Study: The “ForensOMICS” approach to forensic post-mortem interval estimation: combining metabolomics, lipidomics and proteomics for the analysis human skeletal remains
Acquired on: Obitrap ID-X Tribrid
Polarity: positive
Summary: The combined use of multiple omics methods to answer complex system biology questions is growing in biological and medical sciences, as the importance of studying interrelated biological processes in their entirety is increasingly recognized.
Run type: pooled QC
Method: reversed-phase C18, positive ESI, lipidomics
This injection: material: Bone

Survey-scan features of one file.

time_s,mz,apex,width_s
636,550.4187,3.8e5,19
636,947.8034,3.8e5,8
637,790.6895,1.4e6,8
637,858.0992,1.1e6,17
637,966.8096,9.9e5,17
637,821.5695,8.5e5,6
637,836.5877,7.6e5,12
637,793.0636,4.8e5,10
637,685.5541,4.2e5,4
637,524.3745,4.2e5,4
637,616.4885,3.7e5,5
637,986.8338,1.0e6,33
637,607.4295,5.3e5,5
638,867.7028,6.4e5,15
638,816.7048,9.1e5,9
638,879.7826,7.3e5,17
639,652.6595,1.4e6,5
639,938.7796,4.6e5,7
639,673.4935,3.8e5,21
641,902.1254,7.4e5,6
641,842.7210,5.4e5,5
641,1053.7685,4.3e5,6
641,888.1097,3.6e5,11
641,814.6906,1.7e6,7
641,696.6852,4.3e5,5
641,812.6539,4.2e5,4
641,660.9852,3.7e5,11
642,878.7788,1.4e6,12
642,799.5562,1.1e6,12
642,950.8342,1.1e6,15
642,887.7302,6.3e5,9
642,1081.7992,5.5e5,13
642,972.8203,4.5e5,8
642,968.1653,4.1e5,5
642,421.3526,3.9e5,21
642,1012.8530,3.9e5,18
642,700.6234,6.8e5,5
642,929.7184,6.2e5,10
642,622.1039,5.3e5,5
642,568.4007,3.8e5,4
642,1007.8356,3.6e5,11
643,860.7695,3.7e5,5
643,664.6595,1.3e6,5
644,894.7228,1.1e6,14
644,896.8144,3.7e5,4
645,607.0946,5.5e5,6
645,885.7824,5.0e5,11
646,893.7181,1.8e6,14
646,724.6440,1.2e6,4
646,868.7870,4.5e5,9
646,778.6901,4.1e5,6
646,945.6498,3.9e5,12
646,750.6595,1.2e6,5
646,930.8098,8.5e5,15
646,850.7473,5.3e5,5
646,995.3287,4.2e5,4
646,994.3280,4.1e5,5
647,919.7328,1.5e6,14
647,976.8498,1.1e6,18
647,383.3311,6.9e5,5
647,844.5844,5.2e5,6
647,996.3269,4.7e5,4
647,513.8883,4.1e5,45
648,854.7422,6.8e5,4
648,776.6749,4.1e5,8
648,968.8235,1.1e6,23
648,836.7688,4.7e5,6
648,930.7703,4.4e5,2
649,840.7057,5.2e5,19
649,955.7340,4.9e5,14
651,965.7828,4.9e5,16
651,1155.3233,4.2e5,4
651,988.8507,1.9e6,16
651,1156.3386,1.1e6,4
652,712.6582,1.7e6,4
652,649.5908,7.4e5,5
652,601.5182,5.5e5,16
652,901.8028,3.9e5,9
654,857.7571,2.0e6,15
654,874.7836,5.0e5,8
655,710.6434,1.0e6,7
655,665.5857,5.3e5,5
655,682.6123,4.3e5,5
655,859.7639,4.2e5,7
656,900.8012,3.9e5,9
657,949.8515,6.6e5,8
657,885.7802,6.0e5,10
657,842.7422,5.8e5,4
657,636.6644,5.8e5,4
657,862.7845,3.9e5,8
657,743.6153,7.7e5,7
658,894.7688,1.5e6,4
658,920.7558,4.4e5,8
659,873.7122,4.3e5,5
659,895.7770,1.5e6,4
660,678.6749,1.6e6,4
660,972.8550,1.1e6,17
660,874.7537,4.5e5,5
660,744.6186,4.1e5,7
660,660.6646,3.9e5,4
661,769.6303,1.3e6,7
661,795.6458,1.3e6,9
661,800.6751,4.8e5,4
661,843.7048,4.1e5,4
661,828.7058,3.9e5,5
661,996.8553,3.6e5,19
662,896.7377,1.5e6,13
662,869.7184,1.3e6,6
662,839.7507,1.3e6,6
662,906.8093,8.7e5,22
662,607.4288,6.3e5,7
662,750.6382,5.3e5,4
664,948.8161,5.0e5,7
664,533.7172,6.4e5,10
665,846.7436,1.6e6,8
665,579.9273,1.1e6,40
665,535.9014,7.8e5,27
665,491.3737,5.9e5,7
665,949.8235,4.9e5,9
665,549.0614,3.6e5,21
666,563.0678,5.7e5,12
667,821.6615,1.4e6,8
667,970.8394,1.1e6,19
667,1002.8675,4.8e5,9
667,934.8418,4.2e5,4
667,519.3764,3.9e5,13
667,975.8386,3.7e5,9
667,896.8188,3.5e5,4
668,840.7057,3.9e5,5
669,971.8438,6.4e5,21
669,978.8645,4.8e5,20
669,958.8411,4.7e5,6
669,941.7775,1.4e6,11
669,990.8674,1.2e6,14
669,899.7639,9.2e5,44
669,847.6764,9.0e5,8
669,932.8249,8.3e5,24
669,880.1119,7.7e5,9
669,974.8359,5.9e5,9
669,866.7210,5.7e5,4
669,924.1379,5.2e5,2
669,714.6746,4.0e5,4
669,967.8010,3.6e5,23
669,1003.8705,3.5e5,8
670,367.3362,1.2e6,5
672,752.6751,1.3e6,6
672,780.7038,7.2e5,10
672,873.6922,6.6e5,9
674,778.6910,1.7e6,8
674,879.7822,4.4e5,7
674,369.3518,4.3e5,5
675,907.8134,5.1e5,7
676,710.6439,1.9e6,5
676,682.6124,1.4e6,4
676,806.7204,1.2e6,7
676,899.7083,9.4e5,5
676,898.7725,8.1e5,11
676,838.7844,6.9e5,4
676,923.8425,6.6e5,18
676,878.7789,6.2e5,7
676,378.3580,5.3e5,14
676,419.3157,5.2e5,35
676,800.5601,5.0e5,3
677,832.7369,1.6e6,7
677,892.8327,1.2e6,5
677,535.3995,1.0e6,44
677,904.7949,8.6e5,8
677,784.7184,5.5e5,6
677,859.7560,5.1e5,10
677,539.0488,3.7e5,3
679,858.7515,7.5e5,11
679,831.7243,7.4e5,11
679,975.8762,3.8e5,12
680,950.7984,1.2e6,11
680,790.5875,2.0e6,3
680,571.4599,1.6e6,8
680,888.7628,1.6e6,3
680,914.7787,1.5e6,2
680,732.5460,1.3e6,7
680,792.5619,1.3e6,2
680,549.9170,1.3e6,14
680,904.6912,1.3e6,2
680,1080.7961,1.1e6,2
680,902.8158,1.1e6,3
680,992.7436,1.1e6,5
680,1036.7695,1.1e6,3
680,703.5392,1.0e6,11
680,1124.8222,1.0e6,3
680,645.4970,9.8e5,7
680,1168.8481,9.2e5,3
680,776.5715,8.7e5,8
680,594.4444,8.4e5,14
680,843.5822,8.3e5,3
680,747.5658,8.2e5,7
680,816.6390,8.0e5,8
680,672.5250,7.7e5,16
680,760.5795,7.5e5,2
680,876.6597,7.4e5,3
680,1008.7384,7.3e5,7
680,1052.7649,7.1e5,3
680,788.6092,7.0e5,5
680,932.7861,6.8e5,3
680,934.8023,6.7e5,3
680,689.5234,6.6e5,7
680,1096.7912,6.2e5,2
680,1140.8173,6.2e5,2
680,728.5873,6.1e5,3
680,1184.8436,5.7e5,6
680,832.6344,5.6e5,10
680,924.1386,5.5e5,3
680,432.2801,5.4e5,5
680,727.0244,5.1e5,16
680,614.4471,5.0e5,7
680,949.7211,4.9e5,11
680,946.1516,4.9e5,3
680,760.5402,4.8e5,8
680,702.4994,4.7e5,3
680,532.3844,4.7e5,9
680,912.7623,4.5e5,2
680,598.4513,4.5e5,3
680,861.6694,4.4e5,12
680,596.5096,4.4e5,3
680,744.5823,4.2e5,6
680,524.3739,4.2e5,15
680,888.1098,4.2e5,3
680,886.7468,4.2e5,3
680,864.6231,4.2e5,2
680,476.3061,4.1e5,12
680,539.3836,3.7e5,6
680,520.3324,3.7e5,3
680,629.5018,3.7e5,10
680,578.4127,3.6e5,17
680,616.4888,3.5e5,9
680,921.6893,3.5e5,11
681,948.7884,9.1e5,16
681,568.4001,3.7e5,9
681,558.4167,3.6e5,7
681,830.7201,1.2e6,11
681,976.8151,6.3e5,10
681,974.8719,5.6e5,10
681,802.7635,5.3e5,5
681,464.3732,4.6e5,22
684,829.7053,8.9e5,5
684,949.7909,6.6e5,16
684,884.7674,5.6e5,6
684,856.7366,1.1e6,6
684,882.7533,4.6e5,8
685,880.7160,8.9e5,4
685,745.6308,5.4e5,5
685,813.6357,4.2e5,8
686,808.7367,5.7e5,5
686,636.7790,4.1e5,11
689,866.7782,2.1e6,6
689,798.6648,1.8e6,7
689,897.7510,1.7e6,7
689,513.3865,7.5e5,19
689,836.5870,6.0e5,13
689,682.9993,5.0e5,3
689,749.0372,4.1e5,25
689,553.7245,3.6e5,15
689,934.8422,3.6e5,5
690,860.7672,1.2e6,6
690,834.7519,7.8e5,7
690,734.5205,7.6e5,4
690,902.1245,5.9e5,10
690,866.0950,4.3e5,6
690,887.6073,4.1e5,5
691,839.6499,7.0e5,7
693,865.6664,6.6e5,5
694,778.7634,3.8e5,4
695,886.7826,9.5e5,7
695,804.7784,9.7e5,4
695,870.8527,4.9e5,7
695,712.6592,4.6e5,4
695,684.6277,4.3e5,4
696,849.8366,4.5e5,3
698,868.7371,8.3e5,5
699,938.8146,1.2e6,5
699,913.8019,7.3e5,6
699,917.6971,7.1e5,7
699,891.6816,6.2e5,11
699,607.0942,4.9e5,17
699,930.8090,4.5e5,5
700,754.6907,7.3e5,6
700,974.8143,5.5e5,5
701,946.7836,1.5e6,6
704,862.7748,1.3e6,6
704,953.8203,7.4e5,6
704,811.6774,7.1e5,6
704,890.7767,1.2e6,3
704,837.6922,1.2e6,6
704,916.7925,1.1e6,2
704,914.7769,9.4e5,2
704,942.8093,3.6e5,3
705,563.0678,5.3e5,13
705,510.4358,4.1e5,10
706,978.8340,8.6e5,10
706,548.3926,5.3e5,4
706,378.3580,6.0e5,9
706,728.6576,5.5e5,10
708,863.7080,1.4e6,7
708,700.6263,7.1e5,11
708,422.3840,7.0e5,12
708,889.7944,4.1e5,6
708,364.3419,4.0e5,9
708,684.6280,3.7e5,4
709,889.7231,6.0e5,6
711,976.8302,1.5e6,4
711,708.5107,9.5e5,3
711,618.5961,7.4e5,5
711,466.4099,4.7e5,10
711,464.3731,3.8e5,15
711,938.8134,5.5e5,3
711,892.7937,5.3e5,3
712,927.7390,1.3e6,5
712,910.7830,4.8e5,4
714,519.0421,5.5e5,4
714,666.1299,4.1e5,3
714,524.7082,3.9e5,4
715,948.8557,8.7e5,8
715,836.7673,7.9e5,5
715,841.6663,7.3e5,7
715,922.8330,5.3e5,7
715,815.6519,4.0e5,3
715,862.7819,1.7e6,6
715,851.7770,1.6e6,7
715,836.5867,6.3e5,12
715,597.7496,4.2e5,3
715,408.3319,4.0e5,19
715,534.3854,3.6e5,5
716,879.6095,9.5e5,7
716,894.8097,7.8e5,5
716,521.4563,6.9e5,4
716,607.4286,5.4e5,4
716,602.4418,4.3e5,25
716,510.3999,3.9e5,3
717,1096.7909,5.5e5,7
717,800.5591,5.4e5,6
717,1140.8177,5.2e5,6
717,771.7156,4.7e5,3
717,902.6272,3.9e5,6
717,867.6817,8.6e5,6
717,549.4869,6.0e5,7
718,836.0862,1.7e6,5
718,880.1134,1.1e6,5
718,547.4717,6.7e5,4
718,853.7769,5.8e5,4
718,576.5066,5.7e5,7
718,923.6367,5.6e5,8
718,865.5936,5.0e5,7
718,922.6689,4.2e5,8
718,847.8331,7.4e5,4
718,1081.7967,5.4e5,11
718,920.6884,5.4e5,7
718,791.5919,4.2e5,4
719,888.7976,1.8e6,7
719,847.8516,1.5e6,7
719,853.7156,1.3e6,6
719,901.6235,7.5e5,10
719,575.5026,7.1e5,8
719,868.6841,5.4e5,7
719,1052.7656,5.2e5,7
719,1169.8508,5.0e5,6
719,1184.8433,3.6e5,18
719,573.4868,5.2e5,6
719,964.7123,5.1e5,23
719,924.1367,5.0e5,11
720,1124.8213,7.9e5,5
720,904.8139,5.2e5,4
721,601.5183,5.2e5,6
722,716.5504,5.0e5,15
723,865.5524,7.5e5,8
723,891.2417,5.7e5,8
723,906.4208,5.5e5,8
723,866.5442,4.5e5,6
724,872.8477,1.2e6,6
724,858.6010,6.2e5,4
724,1008.7369,6.1e5,11
724,778.5461,5.8e5,8
724,835.5838,1.3e6,13
724,905.7448,1.2e6,10
724,1168.8481,8.9e5,6
724,880.1170,8.4e5,3
724,1036.7683,6.9e5,5
724,1125.8232,6.4e5,2
724,894.6996,5.9e5,10
724,1096.7908,5.8e5,4
724,728.5881,5.3e5,11
724,878.6397,5.0e5,4
724,788.6081,4.9e5,5
724,939.8111,4.8e5,6
724,432.2801,4.8e5,17
724,943.8406,4.7e5,4
724,713.0091,4.6e5,8
724,958.8399,4.3e5,7
724,599.5017,4.3e5,6
724,885.7704,4.2e5,2
724,902.6263,4.1e5,7
724,866.0966,4.0e5,7
724,969.8580,3.5e5,5
